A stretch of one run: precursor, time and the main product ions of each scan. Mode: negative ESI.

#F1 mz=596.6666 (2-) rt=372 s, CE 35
moz <- c(78.9587, 96.9693, 111.0196, 158.9250, 272.9566, 323.0277, 384.9845, 402.9945, 596.6654, 604.2655)
int <- c(100, 20, 21, 55, 30, 18, 27, 55, 67, 20)

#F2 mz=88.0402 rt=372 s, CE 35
moz <- c(74.1624, 76.3375, 78.5255, 83.4186, 88.0399)
int <- c(34, 27, 29, 30, 100)

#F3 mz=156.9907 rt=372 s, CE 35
moz <- c(59.0135)
int <- c(100)

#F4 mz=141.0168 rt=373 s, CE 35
moz <- c(59.0135)
int <- c(100)

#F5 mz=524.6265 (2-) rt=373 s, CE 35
moz <- c(78.9587, 128.0348, 158.9250, 189.0877, 272.9566, 300.1195, 384.9836, 402.9945, 524.6257, 646.2565)
int <- c(75, 36, 49, 66, 29, 22, 21, 85, 100, 25)

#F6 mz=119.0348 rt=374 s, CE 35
moz <- c(59.0135)
int <- c(100)

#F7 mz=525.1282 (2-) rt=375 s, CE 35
moz <- c(78.9587, 128.0348, 158.9250, 189.0877, 300.1200, 384.9832, 402.9945, 515.6199, 525.1269, 646.2571)
int <- c(96, 36, 65, 100, 28, 36, 96, 30, 41, 31)

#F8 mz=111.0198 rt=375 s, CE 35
moz <- c(53.1042, 54.4871, 62.4000, 63.4530, 73.7114, 78.9585, 94.4705, 105.3448, 111.0194)
int <- c(29, 28, 32, 25, 32, 100, 27, 31, 77)

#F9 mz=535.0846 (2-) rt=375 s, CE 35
moz <- c(78.9587, 96.9691, 128.0349, 134.0465, 158.9247, 173.5424, 259.0219, 408.0100, 535.0835, 798.0798)
int <- c(100, 11, 15, 8, 11, 26, 15, 15, 8, 10)

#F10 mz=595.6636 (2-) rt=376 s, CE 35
moz <- c(78.9586, 111.0194, 158.9249, 173.5543, 272.9571, 384.9847, 402.9943, 595.6628, 603.2632, 788.3330)
int <- c(59, 15, 27, 13, 14, 20, 38, 100, 12, 13)

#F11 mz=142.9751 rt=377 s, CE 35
moz <- c(59.0135, 78.9585, 80.9163)
int <- c(100, 6, 2)

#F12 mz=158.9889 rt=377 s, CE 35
moz <- c(59.0135, 61.0176)
int <- c(100, 5)

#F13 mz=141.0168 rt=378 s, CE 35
moz <- c(59.0135)
int <- c(100)

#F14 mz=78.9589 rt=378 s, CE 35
moz <- c(55.9343, 61.3638, 62.9637, 63.2523, 66.3988, 72.9658, 78.9587)
int <- c(3, 4, 4, 4, 4, 3, 100)

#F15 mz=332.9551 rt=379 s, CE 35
moz <- c(72.0591, 78.9587, 96.9693, 99.8944, 139.9759, 185.7927, 221.2282, 259.0223)
int <- c(6, 49, 100, 6, 7, 7, 7, 38)

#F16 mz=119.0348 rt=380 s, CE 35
moz <- c(59.0135)
int <- c(100)

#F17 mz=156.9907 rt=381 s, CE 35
moz <- c(59.0135, 78.9587)
int <- c(100, 3)

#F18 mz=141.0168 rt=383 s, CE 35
moz <- c(59.0135)
int <- c(100)

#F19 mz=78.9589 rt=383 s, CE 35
moz <- c(55.6425, 56.1074, 62.9636, 68.4379, 78.9587)
int <- c(2, 2, 6, 2, 100)

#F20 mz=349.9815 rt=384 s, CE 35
moz <- c(73.1070, 78.9587, 115.9522, 140.0114, 149.9724, 149.9798, 152.9953, 190.2003, 214.0482, 255.8848)
int <- c(3, 52, 3, 56, 3, 3, 15, 3, 100, 3)

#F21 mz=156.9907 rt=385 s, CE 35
moz <- c(59.0135)
int <- c(100)

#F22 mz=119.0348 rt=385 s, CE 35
moz <- c(59.0135)
int <- c(100)

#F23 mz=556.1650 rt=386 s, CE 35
moz <- c(78.9586, 96.9691, 99.8821, 125.0204, 140.0111, 152.9950, 214.0482, 243.0619, 259.0221, 283.3028)
int <- c(13, 22, 6, 6, 17, 8, 100, 6, 11, 7)

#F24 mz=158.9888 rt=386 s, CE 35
moz <- c(59.0135, 60.0167, 61.0176, 149.9880)
int <- c(100, 3, 5, 2)

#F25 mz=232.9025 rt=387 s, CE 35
moz <- c(59.0134, 66.9699, 67.0971, 75.1026, 78.9587, 83.0897, 96.9692, 161.0599, 224.2522)
int <- c(13, 3, 3, 4, 81, 4, 100, 4, 3)

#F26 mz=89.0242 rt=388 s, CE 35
moz <- c(54.9267, 89.0239)
int <- c(29, 100)

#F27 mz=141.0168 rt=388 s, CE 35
moz <- c(59.0135)
int <- c(100)

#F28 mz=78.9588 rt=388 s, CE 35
moz <- c(52.4166, 62.9638, 69.5084, 72.7908, 78.9587)
int <- c(4, 9, 4, 4, 100)

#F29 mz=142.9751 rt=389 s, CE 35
moz <- c(59.0135, 78.9586, 80.9163, 96.9690)
int <- c(100, 7, 2, 4)

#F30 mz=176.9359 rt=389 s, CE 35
moz <- c(53.9607, 59.0134, 78.9585, 85.0014)
int <- c(28, 55, 100, 30)

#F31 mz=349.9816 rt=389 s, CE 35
moz <- c(78.9585, 96.9688, 97.9601, 140.0112, 208.7560, 214.0481)
int <- c(77, 33, 24, 50, 27, 100)

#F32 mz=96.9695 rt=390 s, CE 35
moz <- c(60.9928, 78.9587, 96.9693)
int <- c(3, 100, 5)

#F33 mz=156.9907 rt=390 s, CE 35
moz <- c(59.0135)
int <- c(100)

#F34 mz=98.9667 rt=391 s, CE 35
moz <- c(60.9928, 70.9768, 78.9586, 80.9628)
int <- c(100, 21, 26, 40)

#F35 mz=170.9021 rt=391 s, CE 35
moz <- c(78.9587, 82.9625, 96.9693, 102.9000, 167.1983)
int <- c(100, 4, 35, 4, 3)

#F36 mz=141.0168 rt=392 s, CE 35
moz <- c(59.0135)
int <- c(100)

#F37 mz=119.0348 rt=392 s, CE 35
moz <- c(59.0135)
int <- c(100)

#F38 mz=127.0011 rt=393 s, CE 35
moz <- c(51.3487, 52.0937, 59.0135, 64.1965, 99.5071, 122.5068)
int <- c(7, 7, 100, 8, 8, 7)

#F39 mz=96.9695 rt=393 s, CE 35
moz <- c(60.9927, 78.9587, 96.9692)
int <- c(5, 100, 5)

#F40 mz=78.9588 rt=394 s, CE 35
moz <- c(62.9637, 67.4600, 78.9587)
int <- c(9, 7, 100)

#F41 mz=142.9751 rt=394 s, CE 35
moz <- c(59.0135, 78.9585, 80.9163, 96.9690)
int <- c(100, 5, 3, 3)

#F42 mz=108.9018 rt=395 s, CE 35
moz <- c(52.4844, 55.6403, 60.2177, 62.2637, 63.4652, 64.5578, 65.4639, 66.2990, 68.2646, 83.5324)
int <- c(100, 80, 79, 76, 77, 73, 73, 81, 77, 75)

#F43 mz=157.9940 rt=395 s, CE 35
moz <- c(59.0135, 60.0168)
int <- c(100, 35)

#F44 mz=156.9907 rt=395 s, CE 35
moz <- c(59.0135)
int <- c(100)

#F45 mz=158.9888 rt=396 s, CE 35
moz <- c(59.0135, 60.0167, 61.0178)
int <- c(100, 5, 6)

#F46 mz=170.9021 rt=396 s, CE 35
moz <- c(78.9587, 96.9692, 106.0502)
int <- c(100, 53, 5)

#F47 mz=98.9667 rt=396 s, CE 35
moz <- c(60.9927, 80.9629, 81.3205, 90.7311)
int <- c(100, 27, 23, 21)

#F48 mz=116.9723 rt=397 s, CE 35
moz <- c(59.0134, 71.0498, 73.0290, 99.9252, 99.9285)
int <- c(100, 29, 44, 98, 33)

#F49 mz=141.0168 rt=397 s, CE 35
moz <- c(59.0135)
int <- c(100)

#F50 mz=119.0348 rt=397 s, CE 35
moz <- c(59.0135)
int <- c(100)

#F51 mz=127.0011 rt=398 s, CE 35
moz <- c(52.9418, 59.0135, 62.4572, 70.7695, 78.5153, 78.6973, 86.7600, 98.4591)
int <- c(8, 100, 10, 8, 9, 11, 8, 9)

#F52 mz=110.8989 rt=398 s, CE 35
moz <- c(53.3042, 53.4515, 53.7436, 55.7134, 57.2895, 103.0410)
int <- c(97, 100, 87, 97, 98, 97)

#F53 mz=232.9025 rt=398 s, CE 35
moz <- c(56.0580, 59.0133, 78.9587, 96.9692, 153.9928, 154.9465, 162.0689)
int <- c(8, 40, 61, 100, 11, 10, 13)

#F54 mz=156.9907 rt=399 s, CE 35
moz <- c(59.0135)
int <- c(100)

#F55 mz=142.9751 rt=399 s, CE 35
moz <- c(59.0135, 60.0168, 78.9586, 80.9164)
int <- c(100, 2, 3, 4)

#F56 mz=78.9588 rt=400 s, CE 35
moz <- c(69.3282, 72.7455, 78.9586)
int <- c(9, 8, 100)

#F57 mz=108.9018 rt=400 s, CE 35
moz <- c(60.2345, 63.2026)
int <- c(98, 100)

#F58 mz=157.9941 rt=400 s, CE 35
moz <- c(59.0135, 60.0168)
int <- c(100, 32)

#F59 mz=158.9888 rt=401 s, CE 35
moz <- c(59.0135, 60.0167, 61.0176)
int <- c(100, 3, 4)

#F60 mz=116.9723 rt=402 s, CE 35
moz <- c(59.0134, 73.0291, 75.0082, 99.9253)
int <- c(100, 37, 55, 87)

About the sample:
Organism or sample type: Vibrio cholerae
Mass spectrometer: Thermo Fusion Orbitrap
This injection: material: bacterial cells; strain: N16961 background; method: hilic neg
Dataset: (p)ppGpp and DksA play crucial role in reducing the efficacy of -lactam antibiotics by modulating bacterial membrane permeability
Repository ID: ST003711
